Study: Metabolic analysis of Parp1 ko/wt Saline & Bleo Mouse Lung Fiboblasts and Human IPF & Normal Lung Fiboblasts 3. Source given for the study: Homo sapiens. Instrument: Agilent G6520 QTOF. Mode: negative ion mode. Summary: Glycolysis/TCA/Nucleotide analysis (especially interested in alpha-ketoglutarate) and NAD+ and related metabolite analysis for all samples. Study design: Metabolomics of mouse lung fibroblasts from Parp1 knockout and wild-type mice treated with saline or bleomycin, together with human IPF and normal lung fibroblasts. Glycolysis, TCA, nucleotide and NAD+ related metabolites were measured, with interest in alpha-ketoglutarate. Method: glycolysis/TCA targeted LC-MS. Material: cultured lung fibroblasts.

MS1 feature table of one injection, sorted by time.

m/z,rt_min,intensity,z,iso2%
199.169,8.49,1.0e3,-,-
994.031,8.49,5.9e2,-,-
250.041,8.49,5.8e2,-,-
449.102,8.51,6.2e2,-,-
185.154,8.53,6.1e2,-,-
345.085,8.54,5.4e2,-,-
223.020,8.56,8.6e2,-,-
305.015,8.56,7.8e2,-,-
1034.986,8.56,5.2e2,-,-
181.006,8.56,4.7e2,-,-
276.932,8.58,5.0e2,-,-
856.972,8.59,1.0e3,-,-
187.095,8.59,5.3e2,-,-
345.007,8.59,4.8e2,-,-
130.991,8.59,4.8e2,-,-
380.989,8.61,4.7e2,-,-
113.022,8.63,5.1e2,-,-
225.078,8.63,4.9e2,-,-
139.008,8.64,5.4e2,-,-
176.989,8.66,5.5e2,-,-
245.045,8.68,7.7e2,-,-
257.928,8.68,5.5e2,-,-
210.929,8.68,5.5e2,-,-
866.003,8.68,4.9e2,-,-
435.081,8.71,1.3e3,-,-
152.933,8.71,4.9e2,-,-
194.905,8.73,1.2e3,-,-
171.100,8.73,8.1e2,-,-
388.815,8.73,7.3e2,-,-
1007.994,8.73,7.3e2,-,-
276.932,8.73,6.0e2,-,-
259.920,8.73,6.0e2,-,-
183.003,8.73,5.9e2,-,-
265.143,8.73,5.5e2,-,-
228.202,8.73,4.8e2,-,-
449.095,8.74,5.9e2,-,-
352.857,8.74,4.7e2,-,-
209.066,8.76,7.0e2,-,-
417.073,8.76,6.6e2,-,-
257.922,8.76,6.1e2,-,-
999.016,8.78,1.2e3,-,-
262.064,8.78,1.1e3,-,-
481.964,8.78,1.0e3,-,-
593.974,8.78,8.9e2,-,-
715.971,8.78,8.2e2,-,-
387.014,8.78,8.1e2,-,-
828.991,8.78,7.6e2,-,-
303.233,8.78,7.4e2,-,-
994.018,8.78,6.9e2,-,-
124.990,8.78,6.8e2,-,-
345.013,8.78,6.5e2,-,-
242.174,8.78,6.4e2,-,-
757.980,8.78,5.2e2,-,-
884.004,8.78,4.8e2,-,-
1043.035,8.78,4.7e2,-,-
897.009,8.79,7.4e2,-,-
271.087,8.79,6.7e2,-,-
185.150,8.79,5.8e2,-,-
279.232,8.79,5.7e2,-,-
1010.025,8.79,5.4e2,-,-
208.071,8.81,1.3e3,-,-
305.020,8.81,7.8e2,-,-
197.806,8.81,4.9e2,-,-
253.142,8.81,4.8e2,-,-
332.918,8.83,8.0e2,-,-
271.159,8.83,6.4e2,-,-
277.047,8.83,4.8e2,-,-
154.946,8.86,9.3e2,-,-
211.062,8.86,6.9e2,-,-
210.931,8.88,7.5e2,-,-
316.063,8.88,6.1e2,-,-
116.073,8.89,5.4e2,-,-
329.921,8.89,5.1e2,-,-
208.073,8.92,9.0e2,-,-
271.156,8.92,6.0e2,-,-
174.991,8.94,6.9e2,-,-
1036.066,8.94,5.0e2,-,-
299.003,8.96,9.2e2,-,-
276.928,8.97,5.5e2,-,-
311.169,8.97,4.7e2,-,-
259.918,8.99,7.2e2,-,-
709.939,8.99,4.9e2,-,-
193.051,9.01,1.3e3,-,-
253.217,9.01,1.0e3,-,-
171.101,9.01,9.0e2,-,-
386.816,9.01,5.4e2,-,-
154.945,9.04,9.5e2,-,-
1008.010,9.06,7.6e2,-,-
897.024,9.06,4.8e2,-,-
225.076,9.07,5.1e2,-,-
250.038,9.09,8.2e2,-,-
176.985,9.09,7.4e2,-,-
331.915,9.11,6.1e2,-,-
260.919,9.11,4.8e2,-,-
130.086,9.14,8.4e2,-,-
365.028,9.14,7.5e2,-,-
135.894,9.14,5.4e2,-,-
388.818,9.14,4.9e2,-,-
265.150,9.16,4.9e2,-,-
449.102,9.17,7.8e2,-,-
999.019,9.17,5.4e2,-,-
176.989,9.17,5.2e2,-,-
941.006,9.17,5.1e2,-,-
329.921,9.19,5.9e2,-,-
331.920,9.19,5.6e2,-,-
232.921,9.19,5.2e2,-,-
249.973,9.21,7.0e2,-,-
380.994,9.21,5.9e2,-,-
897.018,9.21,5.0e2,-,-
297.028,9.21,4.7e2,-,-
806.228,9.24,9.3e2,-,-
257.924,9.24,8.0e2,-,-
185.149,9.24,5.9e2,-,-
271.152,9.24,5.9e2,-,-
113.021,9.27,7.5e2,-,-
210.932,9.29,1.0e3,-,-
347.010,9.31,4.9e2,-,-
235.181,9.34,8.3e2,-,-
469.362,9.34,8.3e2,-,-
116.971,9.37,9.3e2,-,-
208.071,9.39,1.1e3,-,-
271.084,9.41,5.9e2,-,-
983.989,9.42,1.2e3,-,-
225.080,9.42,4.9e2,-,-
994.028,9.42,4.9e2,-,-
245.040,9.44,5.8e2,-,-
276.044,9.44,5.0e2,-,-
265.149,9.44,5.0e2,-,-
262.063,9.49,6.5e2,-,-
245.042,9.50,7.4e2,-,-
417.069,9.50,6.4e2,-,-
177.041,9.50,4.8e2,-,-
209.066,9.50,4.7e2,-,-
129.091,9.52,1.2e3,-,-
293.175,9.52,6.4e2,-,-
154.947,9.54,9.5e2,-,-
365.032,9.54,5.1e2,-,-
423.092,9.54,4.9e2,-,-
253.217,9.55,1.1e3,-,-
176.991,9.55,5.5e2,-,-
331.914,9.57,5.7e2,-,-
455.350,9.57,4.8e2,-,-
345.092,9.59,6.8e2,-,-
449.102,9.59,5.6e2,-,-
136.891,9.62,1.2e3,-,-
194.904,9.62,1.0e3,-,-
208.070,9.62,8.8e2,-,-
115.039,9.62,6.4e2,-,-
387.022,9.67,4.9e2,-,-
232.922,9.69,6.5e2,-,-
257.925,9.70,8.4e2,-,-
176.985,9.70,5.5e2,-,-
423.084,9.70,5.3e2,-,-
211.062,9.70,5.0e2,-,-
171.101,9.72,1.1e3,-,-
245.043,9.72,1.1e3,-,-
279.231,9.72,5.5e2,-,-
1008.002,9.74,6.7e2,-,-
293.177,9.74,6.1e2,-,-
253.216,9.75,1.2e3,-,-
441.333,9.75,8.5e2,-,-
958.342,9.75,4.9e2,-,-
210.929,9.77,9.3e2,-,-
276.928,9.77,5.4e2,-,-
223.020,9.79,1.0e3,-,-
345.012,9.79,9.3e2,-,-
417.069,9.79,7.7e2,-,-
201.035,9.79,7.2e2,-,-
174.990,9.79,7.0e2,-,-
209.068,9.79,6.3e2,-,-
882.993,9.79,6.1e2,-,-
332.918,9.80,8.1e2,-,-
142.019,9.80,6.5e2,-,-
331.918,9.80,5.0e2,-,-
277.044,9.80,4.8e2,-,-
235.180,9.82,8.3e2,-,-
968.999,9.82,5.9e2,-,-
709.941,9.82,5.8e2,-,-
176.990,9.82,5.4e2,-,-
305.022,9.84,1.2e3,-,-
263.049,9.84,1.1e3,-,-
796.017,9.84,1.1e3,-,-
1046.008,9.84,1.1e3,-,-
387.015,9.84,1.0e3,-,-
357.927,9.84,1.0e3,-,-
603.954,9.84,8.6e2,-,-
989.010,9.84,7.9e2,-,-
347.013,9.84,7.7e2,-,-
1007.999,9.84,7.4e2,-,-
1010.022,9.84,7.3e2,-,-
469.942,9.84,7.3e2,-,-
259.919,9.84,7.2e2,-,-
941.004,9.84,7.1e2,-,-
909.997,9.84,6.9e2,-,-
303.229,9.84,6.8e2,-,-
177.040,9.84,6.7e2,-,-
882.020,9.84,6.7e2,-,-
984.993,9.84,6.2e2,-,-
909.054,9.84,4.8e2,-,-
276.049,9.85,6.6e2,-,-
